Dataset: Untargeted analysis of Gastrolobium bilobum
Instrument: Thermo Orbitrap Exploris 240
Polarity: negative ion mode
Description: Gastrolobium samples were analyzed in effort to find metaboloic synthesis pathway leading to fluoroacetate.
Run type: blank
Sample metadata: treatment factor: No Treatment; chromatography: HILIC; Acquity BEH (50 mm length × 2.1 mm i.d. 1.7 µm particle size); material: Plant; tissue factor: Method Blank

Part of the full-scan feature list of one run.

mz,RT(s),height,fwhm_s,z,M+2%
203.074,77,3.2e4,2,-,-
119.947,77,3.0e4,1,-,-
168.876,77,2.8e4,2,-,-
188.888,77,5.0e4,6,-,-
195.895,77,4.5e4,4,-,-
184.890,77,5.5e4,11,-,-
227.895,77,3.2e4,2,-,-
186.888,77,3.0e4,1,-,-
226.909,77,1.3e5,13,-,-
217.878,77,2.7e4,1,-,-
233.936,77,9.3e4,6,-,-
68.996,77,9.3e4,1,-,-
146.035,78,6.2e4,14,-,-
227.053,78,5.6e4,6,-,-
368.857,78,4.6e4,3,-,-
96.020,78,3.6e4,3,-,-
260.916,78,3.5e4,5,-,-
194.924,78,9.2e4,11,-,-
388.841,78,1.0e5,4,-,-
145.931,78,5.0e4,9,-,-
216.944,78,3.7e4,2,-,-
273.891,78,2.9e4,2,-,-
186.934,78,2.7e4,2,-,-
117.019,78,1.8e5,2,-,-
364.872,78,8.7e4,12,-,-
353.849,78,7.5e4,10,-,-
68.996,78,6.2e4,1,-,-
190.888,78,6.9e4,13,-,-
337.843,78,4.5e4,8,-,-
112.015,78,3.1e4,2,-,-
403.831,78,3.1e4,1,-,-
184.984,78,4.3e4,5,-,-
135.043,78,4.1e4,2,-,-
317.830,79,6.6e4,5,-,-
163.897,79,4.7e4,5,-,-
293.176,79,3.7e4,7,-,-
166.994,79,2.8e4,2,-,-
160.837,79,2.7e4,1,-,-
225.897,79,1.1e5,9,-,-
263.889,79,1.0e5,6,-,-
223.909,79,6.9e4,1,-,-
197.808,79,4.2e4,2,-,-
277.877,79,4.0e4,4,-,-
203.074,79,3.3e4,2,-,-
141.868,79,2.2e5,29,-,-
195.855,79,7.5e4,5,-,-
340.855,79,4.2e4,4,-,-
171.831,79,3.4e4,2,-,-
264.947,79,3.2e4,2,-,-
240.855,79,2.9e4,1,-,-
257.819,79,1.9e5,2,-,-
159.879,79,8.5e4,15,-,-
228.905,79,6.1e4,10,-,-
199.850,79,6.0e4,2,-,-
205.840,79,6.0e4,5,-,-
357.880,79,5.3e4,7,-,-
230.998,79,3.1e4,2,-,-
271.921,79,9.0e4,7,-,-
219.845,79,8.4e4,1,-,-
259.816,79,7.9e4,1,-,-
66.010,79,7.8e4,4,-,-
215.869,79,7.7e4,6,-,-
221.842,79,5.5e4,3,-,-
162.893,79,4.9e4,10,-,-
299.866,79,4.8e4,2,-,-
249.942,79,4.7e4,2,-,-
121.039,79,4.1e4,1,-,-
159.894,79,3.4e4,2,-,-
147.019,79,3.3e4,1,-,-
261.892,79,1.3e5,7,-,-
285.909,79,1.3e5,20,-,-
194.053,79,6.0e4,1,-,-
297.869,79,5.8e4,2,-,-
316.801,79,3.6e4,3,-,-
190.859,79,1.1e5,19,-,-
68.996,79,7.7e4,1,-,-
240.871,79,4.7e4,1,-,-
177.063,80,1.7e5,1,-,-
338.859,80,9.8e4,11,-,-
484.790,80,6.0e4,8,-,-
403.831,80,3.5e4,3,-,-
148.939,80,3.0e4,1,-,-
221.903,80,2.9e4,1,-,-
160.038,80,2.9e4,2,-,-
138.907,80,4.4e4,3,-,-
227.894,80,4.0e4,3,-,-
472.761,80,2.9e4,1,-,-
227.058,80,7.2e4,2,-,-
207.837,80,5.8e4,3,-,-
398.795,80,3.5e4,1,-,-
145.924,80,3.2e4,1,-,-
145.039,80,2.9e4,1,-,-
68.996,80,8.2e4,1,-,-
372.808,80,3.3e4,1,-,-
273.918,80,4.2e4,3,-,-
166.994,80,3.7e4,2,-,-
237.871,80,3.6e4,2,-,-
142.982,80,3.6e4,2,-,-
307.856,81,1.1e5,10,-,-
161.876,81,6.3e4,5,-,-
323.900,81,3.9e4,3,-,-
57.976,81,3.0e4,2,-,-
349.867,81,1.4e5,21,1,-
195.895,81,4.7e4,9,-,-
199.007,81,3.2e4,1,-,-
192.890,81,2.9e4,1,-,-
197.852,81,9.6e4,12,-,-
424.797,81,4.4e4,11,-,-
240.871,81,3.4e4,1,-,-
155.897,81,5.2e4,5,-,-
199.887,81,2.1e5,15,-,-
217.866,81,4.7e4,7,-,-
142.897,81,4.0e4,2,-,-
180.919,81,3.7e4,3,-,-
205.923,81,2.7e4,3,-,-
245.984,81,2.0e5,32,-,-
112.015,81,5.0e4,2,-,-
207.931,81,2.9e4,1,-,-
378.810,82,7.5e4,9,-,-
159.869,82,6.4e4,1,-,-
176.817,82,5.0e4,8,-,-
174.926,82,3.5e4,3,-,-
316.739,82,7.2e4,2,-,-
177.903,82,4.8e4,10,-,-
147.019,82,4.4e4,1,-,-
354.843,82,4.2e4,2,-,-
203.074,82,3.7e4,2,-,-
390.871,82,3.0e4,1,-,-
486.766,82,8.9e4,3,-,-
387.843,82,7.8e4,9,-,-
348.859,82,7.3e4,6,-,-
68.996,82,5.7e4,1,-,-
334.864,82,5.3e4,12,-,-
175.981,82,5.1e4,7,-,-
294.831,82,4.4e4,11,-,-
230.766,82,3.8e4,4,-,-
297.153,82,4.0e4,2,-,-
168.981,82,2.8e4,1,-,-
143.865,82,1.5e5,21,-,-
153.900,82,1.0e5,7,-,-
497.168,82,8.2e4,2,1,-
328.828,82,5.7e4,6,-,-
185.845,82,4.7e4,8,-,-
257.913,82,3.9e4,1,-,-
163.897,82,3.5e4,2,-,-
80.002,82,4.9e4,4,-,-
79.018,82,3.7e4,4,-,-
234.761,82,4.6e4,4,-,-
161.045,82,3.6e4,2,-,-
555.220,82,3.4e4,2,-,-
216.088,82,2.9e4,2,-,-
340.837,83,1.6e5,22,-,-
190.843,83,5.0e4,12,-,-
398.795,83,4.0e4,1,-,-
148.919,83,3.0e4,1,-,-
230.999,83,2.9e4,1,-,-
326.830,83,1.3e5,13,-,-
290.854,83,4.5e4,10,-,-
144.943,83,6.3e4,1,-,-
157.037,83,6.2e4,1,-,-
137.987,83,2.7e4,1,-,-
385.845,83,6.2e4,9,-,-
220.032,83,3.6e4,1,-,-
316.801,83,3.1e4,2,-,-
327.859,83,5.1e4,10,-,-
187.889,83,3.1e4,3,-,-
100.905,83,2.8e4,1,-,-
482.789,83,9.2e4,9,-,-
166.994,83,3.1e4,3,-,-
240.855,84,4.0e4,4,-,-
178.815,84,8.9e4,9,-,-
228.988,84,4.5e4,1,-,-
403.831,84,3.3e4,1,-,-
180.813,84,4.9e4,9,-,-
221.903,84,3.5e4,3,-,-
117.019,84,3.4e4,2,-,-
162.893,84,3.5e4,3,-,-
551.199,84,3.1e4,2,-,-
241.072,84,9.9e4,1,-,-
384.846,84,7.8e4,6,-,-
227.055,84,7.0e4,2,-,-
249.942,84,5.3e4,3,-,-
424.797,84,4.9e4,3,-,-
230.998,84,3.8e4,5,-,-
189.853,84,4.9e4,7,-,-
57.976,84,2.7e4,1,-,-
100.905,85,3.3e4,1,-,-
68.014,85,5.0e4,7,-,-
221.842,85,4.2e4,4,-,-
251.020,85,3.2e4,1,-,-
203.074,85,2.8e4,2,-,-
68.996,85,8.4e4,3,-,-
330.807,85,7.6e4,17,-,-
174.956,85,5.2e4,2,-,-
472.760,85,3.4e4,2,-,-
238.870,85,3.2e4,1,-,-
549.202,85,5.1e4,2,-,-
231.871,85,4.5e4,2,-,-
173.045,85,3.9e4,1,-,-
277.876,85,3.9e4,1,-,-
